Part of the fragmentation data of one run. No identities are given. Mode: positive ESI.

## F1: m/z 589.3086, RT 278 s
* [346.1930, 122]
* [348.2070, 105]
* [392.1995, 180]
* [404.1952, 111]
* [406.2159, 116]
* [421.2359, 231]
* [422.2397, 88]
* [462.2037, 183]
* [463.2098, 304]
* [464.2182, 999]
* [465.2223, 615]
* [466.2323, 290]
* [467.2314, 89]
* [587.2908, 81]

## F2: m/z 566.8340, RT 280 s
* [80.0536, 99]
* [87.0450, 111]
* [89.0596, 408]
* [102.0676, 268]
* [124.0809, 530]
* [133.0869, 999]
* [144.0758, 112]
* [146.0941, 227]
* [166.0910, 256]
* [177.1154, 435]
* [178.1177, 91]
* [221.1367, 111]
* [232.1315, 118]
* [440.1823, 101]

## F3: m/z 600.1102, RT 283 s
* [80.0547, 110]
* [89.0597, 482]
* [102.0694, 294]
* [124.0805, 374]
* [133.0869, 999]
* [144.0762, 103]
* [146.0937, 227]
* [155.1002, 414]
* [166.0914, 96]
* [177.1129, 439]
* [188.1038, 162]
* [210.1140, 113]
* [221.1362, 100]
* [227.1407, 113]

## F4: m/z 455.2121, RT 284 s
* [95.0483, 205]
* [143.0853, 204]
* [171.0815, 357]
* [185.0979, 307]
* [190.0641, 394]
* [197.0958, 165]
* [199.1124, 240]
* [206.0845, 177]
* [207.0915, 999]
* [208.0943, 259]
* [235.0977, 297]
* [236.1113, 155]
* [245.1185, 189]
* [291.1478, 207]

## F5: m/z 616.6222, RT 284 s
* [80.0557, 123]
* [89.0591, 389]
* [102.0678, 188]
* [124.0799, 268]
* [133.0866, 999]
* [144.0768, 305]
* [146.0926, 336]
* [155.1002, 285]
* [166.0884, 293]
* [168.1084, 139]
* [175.0958, 133]
* [177.1130, 650]
* [221.1378, 129]
* [254.1434, 119]

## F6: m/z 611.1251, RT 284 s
* [80.0558, 235]
* [87.0449, 104]
* [89.0606, 513]
* [102.0692, 286]
* [124.0807, 306]
* [131.0683, 124]
* [133.0866, 999]
* [134.0881, 121]
* [146.0955, 205]
* [155.0990, 387]
* [166.0960, 98]
* [168.1070, 177]
* [175.0971, 100]
* [177.1116, 554]

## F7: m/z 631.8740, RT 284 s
* [89.0595, 655]
* [117.0896, 159]
* [124.0814, 380]
* [133.0861, 999]
* [144.0784, 407]
* [146.0949, 110]
* [155.1016, 137]
* [166.0904, 395]
* [177.1129, 434]
* [188.1047, 349]
* [199.1275, 109]
* [221.1374, 187]
* [509.1295, 124]
* [510.1343, 172]

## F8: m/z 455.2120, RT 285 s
* [81.0345, 278]
* [95.0503, 733]
* [143.0872, 234]
* [159.0825, 271]
* [171.0812, 477]
* [171.1170, 302]
* [185.0981, 999]
* [197.0992, 597]
* [199.1151, 582]
* [217.0893, 322]
* [235.1147, 407]
* [245.1213, 471]
* [281.1208, 235]
* [365.1786, 221]

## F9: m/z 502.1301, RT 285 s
* [138.0923, 43]
* [331.0762, 48]
* [332.0764, 94]
* [351.0914, 34]
* [354.1270, 46]
* [410.1167, 62]
* [412.0927, 74]
* [438.1168, 78]
* [466.1076, 999]
* [467.1088, 274]
* [484.1182, 656]
* [485.1205, 190]
* [486.1191, 43]
* [502.1253, 132]

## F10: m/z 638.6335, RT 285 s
* [89.0612, 654]
* [102.0696, 226]
* [124.0820, 446]
* [133.0874, 999]
* [144.0788, 439]
* [146.0962, 176]
* [155.1004, 228]
* [177.1151, 397]
* [188.1065, 245]
* [190.1207, 174]
* [221.1409, 224]
* [232.1356, 235]
* [510.1408, 182]
* [557.1744, 170]

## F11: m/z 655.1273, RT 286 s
* [80.0560, 183]
* [89.0606, 576]
* [102.0683, 342]
* [124.0821, 309]
* [133.0877, 999]
* [144.0788, 274]
* [146.0948, 204]
* [155.1001, 198]
* [166.0920, 349]
* [177.1152, 750]
* [188.1058, 242]
* [199.1265, 227]
* [221.1401, 230]
* [232.1313, 186]

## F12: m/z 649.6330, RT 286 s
* [89.0608, 426]
* [102.0683, 229]
* [124.0828, 236]
* [133.0863, 999]
* [144.0789, 267]
* [146.0957, 234]
* [155.1004, 208]
* [166.0920, 301]
* [177.1136, 463]
* [188.1047, 235]
* [221.1404, 233]
* [232.1326, 203]
* [254.1465, 134]
* [265.1654, 147]

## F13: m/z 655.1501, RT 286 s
* [89.0612, 436]
* [102.0684, 211]
* [117.0921, 127]
* [124.0821, 694]
* [133.0876, 999]
* [134.0918, 117]
* [144.0798, 159]
* [146.0946, 319]
* [155.1004, 251]
* [166.0939, 109]
* [175.0957, 118]
* [177.1144, 517]
* [188.1058, 138]
* [221.1396, 277]

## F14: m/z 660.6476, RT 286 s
* [89.0602, 308]
* [102.0684, 221]
* [124.0832, 302]
* [133.0875, 999]
* [144.0780, 202]
* [146.0953, 117]
* [155.1001, 175]
* [166.0923, 339]
* [177.1138, 474]
* [188.1050, 188]
* [210.1181, 122]
* [221.1398, 178]
* [232.1334, 113]
* [254.1439, 109]

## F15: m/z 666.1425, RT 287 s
* [89.0608, 520]
* [102.0687, 240]
* [124.0816, 412]
* [133.0874, 999]
* [144.0788, 144]
* [146.0962, 163]
* [155.1011, 264]
* [166.0920, 210]
* [168.1092, 122]
* [177.1135, 622]
* [188.1061, 142]
* [199.1272, 155]
* [221.1404, 235]
* [232.1321, 143]

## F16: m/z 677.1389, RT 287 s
* [89.0608, 479]
* [124.0821, 215]
* [133.0875, 999]
* [144.0792, 763]
* [146.0958, 223]
* [155.1014, 187]
* [166.0924, 453]
* [175.0907, 171]
* [177.1131, 651]
* [188.1053, 437]
* [210.1191, 255]
* [221.1414, 295]
* [232.1326, 201]
* [677.1392, 313]

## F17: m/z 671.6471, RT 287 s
* [89.0607, 500]
* [102.0687, 98]
* [124.0827, 200]
* [133.0874, 999]
* [144.0792, 166]
* [146.0966, 218]
* [155.1003, 204]
* [166.0924, 314]
* [168.1081, 90]
* [177.1139, 673]
* [188.1063, 265]
* [210.1199, 168]
* [221.1405, 253]
* [232.1325, 140]

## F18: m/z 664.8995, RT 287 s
* [80.0558, 93]
* [87.0453, 102]
* [89.0614, 367]
* [102.0686, 327]
* [117.0929, 90]
* [124.0824, 376]
* [133.0874, 999]
* [146.0949, 312]
* [155.1015, 181]
* [166.0908, 87]
* [177.1146, 422]
* [190.1251, 97]
* [199.1286, 117]
* [221.1414, 145]

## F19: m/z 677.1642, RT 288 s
* [89.0602, 475]
* [102.0684, 207]
* [117.0923, 92]
* [124.0807, 289]
* [133.0864, 999]
* [144.0785, 150]
* [146.0950, 239]
* [155.1006, 289]
* [166.0905, 187]
* [168.1086, 116]
* [177.1128, 652]
* [188.1035, 134]
* [199.1257, 122]
* [221.1397, 224]

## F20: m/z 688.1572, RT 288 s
* [89.0605, 412]
* [102.0675, 192]
* [124.0815, 377]
* [133.0865, 999]
* [144.0778, 196]
* [146.0961, 113]
* [155.0996, 187]
* [166.0907, 131]
* [168.1095, 114]
* [177.1131, 711]
* [188.1035, 160]
* [199.1256, 127]
* [210.1164, 100]
* [221.1391, 299]

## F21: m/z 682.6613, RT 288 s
* [89.0598, 389]
* [102.0680, 173]
* [117.0916, 106]
* [124.0814, 251]
* [133.0862, 999]
* [144.0781, 252]
* [146.0944, 325]
* [155.0996, 211]
* [166.0904, 315]
* [168.1070, 96]
* [177.1131, 533]
* [188.1036, 268]
* [210.1194, 86]
* [221.1378, 192]

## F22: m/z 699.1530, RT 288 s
* [89.0599, 705]
* [124.0817, 255]
* [133.0867, 999]
* [144.0774, 366]
* [146.0949, 230]
* [155.0995, 207]
* [166.0912, 471]
* [177.1128, 834]
* [188.1031, 315]
* [199.1252, 172]
* [210.1180, 292]
* [221.1374, 281]
* [232.1301, 253]
* [254.1441, 168]

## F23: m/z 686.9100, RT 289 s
* [87.0448, 105]
* [89.0603, 412]
* [102.0681, 247]
* [124.0822, 282]
* [133.0864, 999]
* [144.0755, 116]
* [146.0943, 274]
* [155.1000, 204]
* [166.0909, 128]
* [168.1088, 94]
* [177.1125, 778]
* [199.1264, 122]
* [221.1394, 217]
* [265.1631, 139]

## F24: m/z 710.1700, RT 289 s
* [89.0600, 434]
* [102.0680, 192]
* [124.0811, 272]
* [133.0867, 999]
* [144.0777, 184]
* [146.0947, 284]
* [155.1004, 197]
* [166.0908, 214]
* [177.1126, 571]
* [188.1048, 212]
* [199.1263, 140]
* [210.1171, 210]
* [221.1397, 245]
* [254.1425, 108]

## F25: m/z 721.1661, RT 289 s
* [89.0604, 564]
* [124.0816, 209]
* [133.0866, 999]
* [144.0776, 323]
* [166.0906, 504]
* [175.0957, 185]
* [177.1128, 821]
* [188.1040, 491]
* [199.1264, 192]
* [210.1164, 346]
* [221.1389, 313]
* [232.1299, 356]
* [254.1426, 250]
* [721.1576, 225]

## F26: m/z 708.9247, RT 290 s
* [87.0441, 89]
* [89.0600, 288]
* [102.0675, 248]
* [117.0910, 97]
* [124.0810, 275]
* [133.0866, 999]
* [146.0936, 197]
* [155.0996, 183]
* [168.1094, 115]
* [177.1129, 431]
* [188.1043, 103]
* [199.1258, 108]
* [221.1396, 205]
* [265.1653, 112]

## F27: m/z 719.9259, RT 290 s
* [89.0600, 374]
* [102.0670, 125]
* [124.0811, 255]
* [133.0868, 999]
* [144.0778, 173]
* [146.0941, 234]
* [155.0994, 248]
* [166.0901, 136]
* [168.1065, 139]
* [177.1127, 544]
* [199.1263, 161]
* [210.1185, 150]
* [221.1395, 245]
* [232.1285, 114]

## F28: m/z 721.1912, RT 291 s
* [89.0602, 452]
* [102.0682, 307]
* [124.0812, 311]
* [133.0866, 999]
* [155.0998, 324]
* [168.1095, 98]
* [175.0963, 96]
* [177.1131, 745]
* [188.1044, 101]
* [199.1257, 215]
* [210.1185, 106]
* [221.1392, 326]
* [243.1549, 86]
* [265.1643, 105]

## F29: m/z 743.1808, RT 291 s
* [87.0445, 164]
* [89.0601, 513]
* [102.0684, 146]
* [124.0813, 260]
* [133.0864, 999]
* [144.0777, 280]
* [146.0945, 158]
* [166.0907, 217]
* [177.1132, 637]
* [188.1032, 247]
* [199.1261, 158]
* [221.1385, 270]
* [232.1314, 172]
* [254.1437, 150]

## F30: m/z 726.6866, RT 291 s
* [89.0602, 599]
* [102.0680, 165]
* [124.0797, 398]
* [133.0857, 999]
* [144.0786, 226]
* [146.0940, 479]
* [155.1003, 249]
* [166.0899, 160]
* [168.1064, 195]
* [177.1131, 703]
* [188.1052, 272]
* [199.1263, 226]
* [221.1412, 251]
* [254.1389, 163]

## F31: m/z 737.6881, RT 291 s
* [89.0605, 645]
* [102.0678, 270]
* [124.0818, 320]
* [133.0863, 999]
* [144.0783, 235]
* [146.0937, 279]
* [155.0998, 228]
* [166.0923, 249]
* [168.1060, 144]
* [177.1129, 591]
* [188.1044, 334]
* [210.1183, 185]
* [221.1401, 313]
* [232.1296, 200]

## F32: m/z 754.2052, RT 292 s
* [89.0607, 356]
* [102.0688, 184]
* [124.0824, 301]
* [133.0871, 999]
* [146.0958, 220]
* [155.1013, 256]
* [166.0913, 146]
* [168.1090, 118]
* [177.1151, 678]
* [188.1060, 178]
* [199.1281, 128]
* [210.1191, 127]
* [221.1404, 320]
* [265.1656, 109]

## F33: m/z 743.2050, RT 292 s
* [87.0452, 124]
* [89.0611, 450]
* [102.0688, 178]
* [117.0922, 111]
* [124.0818, 236]
* [131.0720, 133]
* [133.0876, 999]
* [146.0957, 159]
* [155.1011, 247]
* [177.1138, 779]
* [190.1221, 116]
* [199.1273, 276]
* [221.1405, 297]
* [243.1524, 145]

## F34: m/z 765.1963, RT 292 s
* [89.0610, 418]
* [117.0930, 137]
* [124.0824, 305]
* [133.0875, 999]
* [144.0785, 224]
* [146.0958, 214]
* [155.1009, 235]
* [166.0915, 210]
* [168.1096, 169]
* [175.0968, 177]
* [177.1144, 666]
* [188.1045, 219]
* [210.1184, 208]
* [221.1404, 444]

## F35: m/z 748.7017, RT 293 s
* [89.0611, 416]
* [124.0813, 207]
* [133.0878, 999]
* [146.0947, 146]
* [155.1011, 169]
* [166.0921, 283]
* [168.1095, 122]
* [177.1137, 551]
* [188.1063, 239]
* [199.1285, 119]
* [210.1195, 156]
* [221.1423, 228]
* [232.1303, 142]
* [265.1663, 136]

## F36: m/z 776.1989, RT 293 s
* [89.0608, 425]
* [102.0691, 168]
* [124.0818, 230]
* [133.0871, 999]
* [144.0789, 202]
* [155.1014, 198]
* [166.0923, 170]
* [177.1139, 768]
* [188.1057, 225]
* [199.1272, 245]
* [210.1184, 198]
* [221.1410, 369]
* [232.1318, 187]
* [265.1665, 209]

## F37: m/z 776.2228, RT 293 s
* [87.0457, 114]
* [89.0611, 469]
* [102.0691, 185]
* [124.0828, 186]
* [133.0880, 999]
* [146.0963, 244]
* [155.1011, 183]
* [166.0927, 155]
* [168.1090, 158]
* [175.0969, 102]
* [177.1147, 702]
* [199.1279, 171]
* [221.1410, 281]
* [265.1666, 112]

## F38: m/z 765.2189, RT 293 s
* [89.0613, 528]
* [102.0693, 189]
* [124.0826, 256]
* [133.0875, 999]
* [144.0794, 156]
* [146.0966, 289]
* [155.1006, 222]
* [166.0925, 144]
* [177.1137, 681]
* [188.1058, 144]
* [199.1271, 211]
* [212.1364, 151]
* [221.1409, 314]
* [265.1668, 199]

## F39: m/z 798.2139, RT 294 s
* [89.0608, 403]
* [117.0927, 172]
* [124.0828, 198]
* [133.0876, 999]
* [144.0787, 180]
* [146.0961, 217]
* [166.0919, 292]
* [177.1145, 828]
* [188.1060, 336]
* [199.1304, 210]
* [210.1180, 204]
* [221.1408, 252]
* [232.1323, 224]
* [798.2082, 288]

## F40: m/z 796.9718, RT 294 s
* [89.0604, 451]
* [124.0827, 179]
* [133.0878, 999]
* [144.0781, 185]
* [146.0959, 173]
* [155.1016, 213]
* [166.0921, 218]
* [177.1150, 759]
* [188.1067, 193]
* [210.1187, 274]
* [221.1416, 311]
* [232.1326, 208]
* [243.1556, 141]
* [265.1677, 203]

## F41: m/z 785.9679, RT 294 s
* [89.0611, 376]
* [102.0696, 152]
* [124.0822, 242]
* [133.0878, 999]
* [146.0966, 176]
* [155.1008, 240]
* [166.0924, 110]
* [168.1096, 148]
* [177.1147, 632]
* [190.1230, 141]
* [199.1281, 166]
* [221.1414, 311]
* [243.1530, 126]
* [265.1668, 150]

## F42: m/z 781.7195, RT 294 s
* [89.0614, 458]
* [124.0830, 211]
* [133.0878, 999]
* [144.0787, 117]
* [146.0953, 148]
* [155.1024, 168]
* [168.1102, 158]
* [177.1148, 648]
* [188.1056, 168]
* [199.1270, 107]
* [221.1414, 295]
* [232.1325, 155]
* [243.1555, 170]
* [265.1673, 145]

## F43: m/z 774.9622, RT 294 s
* [87.0450, 142]
* [89.0600, 253]
* [102.0704, 142]
* [124.0826, 209]
* [133.0880, 999]
* [146.0965, 227]
* [155.1010, 216]
* [168.1100, 84]
* [177.1152, 548]
* [188.1061, 107]
* [199.1281, 298]
* [221.1428, 197]
* [243.1548, 110]
* [265.1664, 114]

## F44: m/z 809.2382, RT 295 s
* [89.0605, 501]
* [102.0686, 155]
* [117.0911, 176]
* [124.0815, 198]
* [133.0865, 999]
* [146.0941, 234]
* [155.1007, 166]
* [166.0895, 144]
* [177.1126, 831]
* [188.1046, 177]
* [199.1260, 210]
* [221.1394, 407]
* [243.1525, 188]
* [265.1653, 163]

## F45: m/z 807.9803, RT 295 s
* [89.0604, 336]
* [102.0674, 193]
* [117.0919, 122]
* [124.0812, 248]
* [133.0864, 999]
* [146.0943, 289]
* [155.0992, 245]
* [168.1072, 135]
* [177.1128, 867]
* [190.1221, 108]
* [199.1265, 256]
* [221.1385, 420]
* [243.1517, 231]
* [265.1655, 147]

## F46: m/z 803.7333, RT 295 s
* [89.0604, 463]
* [102.0686, 191]
* [124.0817, 268]
* [133.0862, 999]
* [155.1008, 174]
* [175.0893, 131]
* [177.1124, 839]
* [188.1027, 286]
* [190.1201, 147]
* [199.1287, 264]
* [221.1394, 575]
* [232.1315, 179]
* [243.1508, 191]
* [254.1418, 159]

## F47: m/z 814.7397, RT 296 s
* [89.0602, 500]
* [124.0802, 231]
* [131.0690, 177]
* [133.0865, 999]
* [146.0935, 223]
* [155.0991, 176]
* [166.0908, 171]
* [168.1084, 205]
* [177.1128, 805]
* [199.1246, 178]
* [210.1177, 176]
* [221.1377, 283]
* [243.1498, 204]
* [265.1642, 247]

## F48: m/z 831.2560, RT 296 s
* [89.0600, 529]
* [102.0674, 179]
* [117.0907, 126]
* [124.0807, 227]
* [133.0859, 999]
* [144.0765, 124]
* [146.0941, 202]
* [155.0994, 205]
* [166.0893, 145]
* [168.1082, 188]
* [177.1119, 781]
* [188.1036, 119]
* [199.1247, 171]
* [221.1388, 346]

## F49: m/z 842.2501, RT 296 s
* [89.0601, 436]
* [102.0688, 129]
* [124.0815, 122]
* [133.0862, 999]
* [146.0938, 176]
* [155.0993, 177]
* [168.1063, 132]
* [175.0956, 121]
* [177.1127, 807]
* [188.1036, 143]
* [199.1262, 237]
* [210.1171, 143]
* [221.1385, 362]
* [265.1652, 184]

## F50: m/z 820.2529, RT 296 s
* [87.0440, 168]
* [89.0596, 330]
* [102.0681, 177]
* [124.0802, 283]
* [133.0860, 999]
* [146.0929, 210]
* [155.0982, 266]
* [168.1080, 165]
* [177.1123, 617]
* [190.1204, 129]
* [199.1258, 160]
* [221.1375, 491]
* [243.1533, 174]
* [265.1631, 167]

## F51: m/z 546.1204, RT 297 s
* [331.0715, 74]
* [349.0831, 61]
* [456.0833, 48]
* [464.0876, 52]
* [467.0887, 44]
* [492.0821, 339]
* [493.0836, 104]
* [510.0934, 999]
* [511.0966, 291]
* [512.0980, 68]
* [528.1034, 682]
* [529.1074, 207]
* [530.1087, 37]
* [546.1135, 239]

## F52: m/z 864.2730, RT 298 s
* [89.0597, 370]
* [117.0913, 158]
* [124.0810, 143]
* [133.0863, 999]
* [146.0947, 202]
* [155.0998, 206]
* [168.1063, 180]
* [175.0949, 124]
* [177.1123, 829]
* [190.1190, 165]
* [199.1269, 164]
* [221.1395, 463]
* [265.1654, 311]
* [309.1927, 146]

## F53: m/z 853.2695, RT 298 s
* [87.0433, 214]
* [89.0595, 503]
* [117.0915, 200]
* [124.0813, 264]
* [133.0869, 999]
* [146.0941, 230]
* [155.0993, 224]
* [168.1084, 150]
* [177.1129, 919]
* [190.1194, 121]
* [199.1257, 303]
* [221.1378, 524]
* [243.1521, 300]
* [265.1657, 171]

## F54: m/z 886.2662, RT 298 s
* [89.0600, 534]
* [117.0916, 190]
* [124.0811, 360]
* [133.0857, 999]
* [155.0997, 200]
* [166.0910, 202]
* [175.0960, 219]
* [177.1117, 841]
* [199.1262, 331]
* [210.1151, 204]
* [219.1234, 175]
* [221.1404, 450]
* [243.1524, 212]
* [265.1657, 240]

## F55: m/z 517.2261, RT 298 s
* [73.0293, 256]
* [89.0601, 706]
* [124.0812, 266]
* [133.0866, 624]
* [137.0633, 253]
* [142.9386, 999]
* [144.0773, 215]
* [152.0597, 194]
* [166.0908, 183]
* [174.0723, 296]
* [177.1130, 355]
* [196.0862, 171]
* [277.0963, 155]
* [481.2621, 156]

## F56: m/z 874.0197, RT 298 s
* [89.0602, 366]
* [117.0922, 173]
* [124.0811, 156]
* [133.0864, 999]
* [134.0906, 116]
* [146.0959, 116]
* [155.0998, 137]
* [177.1127, 694]
* [190.1211, 119]
* [199.1266, 234]
* [212.1339, 131]
* [221.1394, 525]
* [243.1516, 238]
* [265.1637, 169]

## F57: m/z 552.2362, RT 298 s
* [73.0290, 277]
* [89.0606, 576]
* [124.0812, 366]
* [133.0858, 527]
* [395.2264, 683]
* [413.2369, 999]
* [414.2442, 259]
* [431.2427, 705]
* [449.2600, 298]
* [493.1963, 584]
* [511.2040, 842]
* [513.0995, 269]
* [529.2158, 917]
* [530.2209, 192]

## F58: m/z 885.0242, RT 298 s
* [89.0600, 465]
* [117.0916, 196]
* [124.0809, 235]
* [133.0866, 999]
* [146.0948, 232]
* [155.0992, 204]
* [168.1060, 142]
* [175.0978, 145]
* [177.1131, 802]
* [188.1040, 141]
* [199.1278, 250]
* [221.1391, 385]
* [243.1524, 227]
* [265.1648, 249]

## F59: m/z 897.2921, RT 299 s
* [89.0595, 432]
* [102.0674, 128]
* [124.0813, 201]
* [133.0862, 999]
* [146.0944, 229]
* [155.0989, 182]
* [177.1131, 732]
* [190.1203, 169]
* [199.1236, 232]
* [221.1396, 392]
* [243.1508, 187]
* [265.1655, 173]
* [309.1928, 147]
* [353.2180, 118]

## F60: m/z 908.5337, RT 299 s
* [89.0603, 378]
* [117.0912, 174]
* [133.0865, 999]
* [146.0927, 182]
* [155.1008, 264]
* [161.1170, 205]
* [166.0913, 169]
* [177.1126, 892]
* [199.1252, 260]
* [221.1380, 742]
* [232.1292, 203]
* [243.1524, 218]
* [265.1637, 355]
* [309.1887, 196]

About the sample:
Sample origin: Homo sapiens
Acquired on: maXis
Preparation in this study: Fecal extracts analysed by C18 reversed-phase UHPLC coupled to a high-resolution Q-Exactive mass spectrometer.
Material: feces
Clinical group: ulcerative colitis
Study: IBD Severity Part 2 Human Samples
Keywords: Human, IBD, Fecal, Serum
